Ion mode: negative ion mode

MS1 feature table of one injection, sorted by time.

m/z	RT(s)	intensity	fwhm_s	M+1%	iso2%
117.928	523	2.1e1	10	-	-
136.887	523	1.4e1	3	-	-
118.925	523	5.5e0	9	-	-
172.826	524	1.4e1	5	-	-
168.834	525	1.3e1	6	-	-
188.854	525	5.9e0	4	-	-
100.932	526	1.9e1	11	-	-
153.871	526	9.0e0	4	-	-
179.843	526	7.9e0	6	-	-
125.874	526	4.8e1	31	-	-
160.843	526	3.6e1	14	-	-
207.837	526	1.4e1	7	-	-
118.991	526	9.1e0	5	-	-
410.723	527	2.1e0	4	-	-
141.867	528	1.9e1	4	-	-
112.985	528	1.0e1	8	-	-
190.841	528	7.1e0	4	-	-
134.985	529	7.1e0	3	-	-
170.833	529	2.0e1	3	-	-
162.985	529	1.3e1	9	-	-
205.841	529	1.2e1	12	-	-
115.921	530	4.2e1	20	-	-
199.804	530	1.5e1	11	-	-
105.932	530	3.0e0	3	-	-
138.009	530	5.1e0	5	-	-
129.869	531	7.7e0	6	-	-
117.927	531	1.9e1	7	-	-
179.838	531	8.8e0	6	-	-
135.899	531	7.1e0	3	-	-
144.918	532	7.1e0	5	-	-
125.925	532	1.3e1	4	-	-
164.835	532	1.1e1	6	-	-
127.870	533	3.0e1	19	-	-
136.891	533	8.8e0	6	-	-
155.864	533	5.1e0	4	-	-
102.946	534	2.4e1	7	-	-
197.858	534	3.0e0	4	-	-
447.138	534	1.0e1	5	-	-
177.849	534	8.1e0	6	-	-
161.869	535	1.5e1	5	-	-
